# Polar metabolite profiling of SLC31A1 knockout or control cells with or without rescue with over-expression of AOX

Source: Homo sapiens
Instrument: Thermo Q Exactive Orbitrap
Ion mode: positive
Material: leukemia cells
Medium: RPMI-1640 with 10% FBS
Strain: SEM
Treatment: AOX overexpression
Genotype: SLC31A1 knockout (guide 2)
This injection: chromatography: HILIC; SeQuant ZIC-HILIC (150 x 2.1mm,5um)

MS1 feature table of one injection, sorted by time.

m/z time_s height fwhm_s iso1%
157.170 162 7.2e4 54 -
197.045 162 6.5e4 21 -
283.092 162 6.5e4 33 -
142.086 162 6.5e4 54 -
295.092 162 6.1e4 51 -
537.021 162 4.8e4 38 -
377.261 162 4.8e4 8 -
352.114 162 4.3e4 15 -
365.094 162 4.2e4 14 -
131.082 162 3.9e4 18 -
468.973 162 3.8e4 15 -
119.060 162 3.3e4 12 -
169.097 164 2.7e5 38 -
208.154 164 1.8e5 32 -
228.087 164 7.5e4 48 -
197.092 164 6.6e4 45 -
136.063 164 5.1e4 17 -
314.180 164 4.9e4 23 -
267.097 164 4.8e4 41 -
227.055 164 4.6e4 45 -
167.089 164 4.2e4 12 -
162.009 164 3.8e4 8 -
174.055 164 3.8e4 17 -
238.071 164 3.6e4 20 -
462.966 164 3.6e4 11 -
294.116 164 3.1e4 8 -
278.113 164 2.7e4 15 -
140.071 165 6.7e4 42 -
446.992 165 5.1e4 17 -
103.955 165 4.4e4 24 -
166.086 165 4.2e4 35 -
228.232 165 4.0e4 38 -
313.175 165 3.6e4 79 -
213.123 165 3.6e4 20 -
722.505 165 3.0e4 33 -
196.060 167 8.4e4 50 -
324.083 167 8.0e4 53 -
333.334 167 5.1e4 29 -
268.129 167 4.9e4 42 -
154.044 167 4.6e4 51 -
128.051 167 4.5e4 6 -
298.110 167 3.7e4 29 -
252.106 167 2.9e4 11 -
134.081 168 2.2e5 24 -
761.985 168 6.5e4 41 -
349.109 168 5.2e4 35 -
227.066 168 4.8e4 42 -
183.113 168 4.8e4 26 -
150.128 168 3.0e4 18 -
200.055 170 1.8e5 27 -
339.081 170 7.2e4 41 -
278.074 170 6.6e4 15 -
504.887 170 3.8e4 11 -
294.227 170 3.2e4 27 -
206.067 170 2.9e4 12 -
273.060 171 1.7e5 23 -
170.045 171 9.3e4 44 -
218.081 171 4.0e4 14 -
124.112 171 4.0e4 21 -
281.113 171 3.9e4 15 -
357.087 171 3.7e4 9 -
194.118 173 1.0e5 99 -
271.092 173 5.6e4 39 -
90.055 173 4.5e4 23 -
248.077 173 4.1e4 26 -
180.066 173 3.7e4 15 -
371.314 173 3.5e4 27 -
185.129 173 2.7e4 12 -
498.879 174 1.8e5 30 21
156.066 174 1.5e5 82 -
188.128 174 1.4e5 29 -
142.123 174 9.8e4 35 -
144.066 174 8.8e4 48 -
202.180 174 8.6e4 91 -
128.071 174 7.1e4 76 -
215.139 174 6.9e4 38 -
340.112 174 4.8e4 24 -
942.813 174 3.9e4 6 -
216.050 174 3.0e4 17 -
170.118 176 2.8e5 32 10
141.066 176 1.2e5 39 -
198.076 176 1.0e5 32 -
472.914 176 7.8e4 15 -
239.102 176 7.5e4 29 -
167.093 176 7.1e4 17 -
336.109 176 4.6e4 20 -
104.071 177 3.4e5 60 -
192.087 177 2.1e5 15 -
170.092 177 8.8e4 23 -
203.175 177 4.8e4 34 -
926.820 177 3.9e4 15 -
217.118 177 3.6e4 12 -
644.064 177 3.5e4 9 -
229.154 179 8.7e4 54 -
483.907 179 7.5e4 27 -
253.082 179 4.7e4 28 -
313.102 180 3.2e5 24 17
910.845 180 2.7e5 16 38
188.092 180 2.0e5 52 -
218.102 180 2.0e5 26 -
243.112 180 1.1e5 17 -
200.092 180 5.0e4 51 -
253.128 180 4.7e4 21 -
662.018 180 3.8e4 14 -
270.096 180 3.7e4 18 -
326.253 180 3.2e4 15 -
468.902 182 3.0e5 21 -
303.070 182 2.0e5 19 -
279.058 182 1.2e5 16 -
246.170 182 1.1e5 28 -
900.854 182 7.9e4 13 -
484.900 182 7.5e4 28 -
906.892 182 7.5e4 22 -
327.118 182 7.4e4 39 -
97.101 182 5.1e4 9 -
84.044 182 5.1e4 28 -
246.097 182 4.9e4 37 -
287.123 182 4.7e4 39 -
524.958 182 4.3e4 12 -
274.092 182 4.3e4 24 -
263.096 182 3.8e4 13 -
264.107 182 3.7e4 22 -
268.118 182 3.7e4 16 -
230.102 182 3.6e4 42 -
255.207 182 3.4e4 12 -
162.076 183 2.3e5 21 -
894.846 183 1.9e5 16 39
167.101 183 7.7e4 39 -
136.087 183 6.4e4 19 -
224.055 183 5.1e4 25 -
160.097 183 5.0e4 54 -
154.086 183 5.0e4 53 -
258.097 183 4.9e4 45 -
204.123 183 4.5e4 43 -
250.093 183 4.0e4 15 -
627.924 183 3.8e4 9 -
137.096 183 3.4e4 12 -
244.081 183 2.5e4 7 -
599.056 185 8.3e4 21 -
147.076 185 6.0e4 21 -
211.071 185 4.1e4 45 -
905.889 186 2.2e5 21 -
548.010 186 8.7e4 18 -
907.887 186 8.6e4 21 -
532.015 186 8.2e4 18 -
158.081 186 7.4e4 71 -
207.018 186 6.3e4 62 -
159.076 186 5.9e4 43 -
469.906 186 5.7e4 19 -
97.652 186 5.7e4 12 -
327.034 186 5.3e4 28 -
97.076 186 4.9e4 21 -
253.118 186 4.1e4 15 -
219.057 186 3.8e4 18 -
311.073 188 2.5e5 10 -
523.955 188 1.9e5 21 -
881.870 188 1.5e5 15 45
183.076 188 1.2e5 47 -
217.071 188 9.3e4 21 -
240.087 188 7.3e4 30 -
206.102 188 5.9e4 24 -
172.116 188 5.7e4 74 -
232.118 188 5.3e4 35 -
239.175 188 4.7e4 34 -
278.145 188 4.6e4 25 -
259.128 188 4.2e4 18 -
271.045 189 3.0e5 22 13
290.087 189 1.3e5 16 -
255.097 189 8.6e4 18 -
185.081 189 6.0e4 27 -
199.108 189 6.0e4 30 -
252.109 189 5.3e4 13 -
187.060 189 5.2e4 60 -
116.071 189 4.4e4 72 -
326.105 189 3.9e4 35 -
75.055 189 3.8e4 48 -
206.066 189 3.1e4 18 -
186.089 191 1.2e5 22 -
385.048 191 5.4e4 24 -
208.108 191 5.4e4 22 -
308.097 191 4.0e4 25 -
749.615 191 3.6e4 31 -
846.897 192 2.7e5 15 36
478.952 192 2.4e5 55 -
125.107 192 4.6e4 16 -
329.097 192 4.5e4 12 -
268.081 192 4.4e4 40 -
119.060 192 4.0e4 18 -
840.637 192 3.7e4 6 -
457.302 192 3.6e4 57 -
482.404 192 3.0e4 37 -
329.086 192 2.7e4 15 -
245.065 194 2.2e5 24 -
479.944 194 2.1e5 60 -
126.055 194 1.5e5 46 -
302.050 194 8.1e4 18 -
381.020 194 7.1e4 16 -
153.066 194 6.9e4 42 -
315.121 194 6.5e4 10 -
121.040 194 5.5e4 31 -
